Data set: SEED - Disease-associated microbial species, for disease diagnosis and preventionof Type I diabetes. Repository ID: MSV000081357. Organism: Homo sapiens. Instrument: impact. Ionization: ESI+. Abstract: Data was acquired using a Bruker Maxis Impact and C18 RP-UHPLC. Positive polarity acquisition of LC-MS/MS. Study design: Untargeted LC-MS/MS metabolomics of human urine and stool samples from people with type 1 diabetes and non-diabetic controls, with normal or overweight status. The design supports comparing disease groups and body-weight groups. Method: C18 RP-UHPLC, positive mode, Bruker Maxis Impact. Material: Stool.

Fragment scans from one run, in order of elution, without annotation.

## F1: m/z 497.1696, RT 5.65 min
497.1694: 1.000; 495.3176: 0.017; 495.2783: 0.018; 481.2979: 0.010; 382.0906: 0.050;
381.0882: 0.203; 375.1347: 0.014; 305.0917: 0.010; 278.0685: 0.009; 277.0640: 0.103;
261.1028: 0.009; 234.0765: 0.032; 233.0744: 0.241; 129.0506: 0.040

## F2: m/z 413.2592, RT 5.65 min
413.2601: 1.000; 411.2430: 0.219; 411.1817: 0.023; 410.2519: 0.031; 371.2014: 0.021;
351.1829: 0.023; 159.1155: 0.027; 147.1146: 0.033; 145.1018: 0.037; 137.0935: 0.022;
135.1138: 0.026; 121.0993: 0.021; 109.1004: 0.050; 107.0838: 0.028

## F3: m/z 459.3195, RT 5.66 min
459.3206: 1.000; 457.3076: 0.224; 457.2456: 0.061; 456.3427: 0.017; 456.3073: 0.019;
444.2780: 0.014; 315.2400: 0.015; 260.1559: 0.016; 147.1143: 0.016; 137.0448: 0.015;
123.0785: 0.014; 121.0984: 0.015; 109.0986: 0.013; 95.0859: 0.015

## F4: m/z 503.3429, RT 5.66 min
503.3460: 1.000; 501.3256: 0.185; 500.3659: 0.028; 500.3137: 0.022; 500.1766: 0.021;
487.3167: 0.014; 484.3321: 0.014; 417.1567: 0.040; 399.1474: 0.032; 345.1931: 0.018;
317.1679: 0.025; 261.1046: 0.021; 211.1410: 0.024; 135.1144: 0.016

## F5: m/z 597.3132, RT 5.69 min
597.3144: 1.000; 595.3328: 0.151; 594.4010: 0.027; 594.3307: 0.032; 445.2192: 0.026;
438.2117: 0.031; 437.2065: 0.091; 410.2168: 0.048; 409.2119: 0.209; 387.2316: 0.031;
227.1240: 0.039; 211.0899: 0.058; 206.1152: 0.027; 125.0942: 0.025

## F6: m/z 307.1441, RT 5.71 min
307.1441: 0.087; 263.0760: 0.638; 247.0801: 0.086; 245.0670: 1.000; 227.0567: 0.498;
217.0707: 0.170; 209.0455: 0.207; 207.0488: 0.092; 201.0396: 0.141; 199.0625: 0.097;
189.0418: 0.262; 171.0291: 0.123; 125.0939: 0.147; 107.0855: 0.109

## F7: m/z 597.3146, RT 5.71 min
597.3151: 1.000; 595.3362: 0.178; 594.3622: 0.052; 594.3297: 0.043; 448.3457: 0.036;
438.2084: 0.034; 437.2086: 0.098; 410.2165: 0.052; 409.2133: 0.196; 387.2278: 0.053;
337.0974: 0.043; 227.1229: 0.051; 211.0891: 0.077; 125.0950: 0.045

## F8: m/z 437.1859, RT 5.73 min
437.1860: 1.000; 435.2642: 0.201; 434.2620: 0.018; 375.2412: 0.010; 371.2060: 0.019;
353.1925: 0.016; 335.1831: 0.012; 303.1151: 0.026; 145.1008: 0.017; 135.1134: 0.013;
121.0978: 0.010; 119.0836: 0.010; 109.1009: 0.012; 107.0828: 0.010

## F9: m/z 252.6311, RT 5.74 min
232.1186: 0.209; 223.1131: 1.000; 214.1120: 0.111; 213.1098: 0.247; 204.1071: 0.847;
203.0962: 0.078; 195.1016: 0.441; 186.0952: 0.189; 180.0971: 0.085; 177.0894: 0.064;
136.0457: 0.090; 107.0837: 0.095; 105.0707: 0.069; 93.0706: 0.061

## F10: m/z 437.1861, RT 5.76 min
437.1863: 1.000; 435.2639: 0.275; 434.3152: 0.015; 434.2490: 0.024; 371.2036: 0.048;
369.1873: 0.014; 353.1956: 0.027; 303.1173: 0.030; 259.1194: 0.011; 159.1152: 0.011;
145.0997: 0.011; 121.0391: 0.011; 119.0829: 0.016; 105.0687: 0.012

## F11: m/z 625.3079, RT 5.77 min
625.3082: 0.307; 623.0206: 0.239; 622.0179: 1.000; 558.0057: 0.045; 541.0001: 0.022;
539.9959: 0.125; 477.9815: 0.050; 475.9839: 0.026; 455.9764: 0.023; 438.2093: 0.024;
437.2060: 0.081; 393.9628: 0.026; 227.1241: 0.022; 211.0909: 0.025

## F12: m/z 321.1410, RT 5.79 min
319.1818: 0.081; 301.0901: 0.080; 263.0760: 0.468; 246.0680: 0.081; 245.0661: 1.000;
228.0566: 0.062; 227.0546: 0.461; 209.0447: 0.091; 207.0523: 0.098; 189.0398: 0.162;
171.0293: 0.124; 125.0950: 0.165; 97.1014: 0.138; 81.0694: 0.063
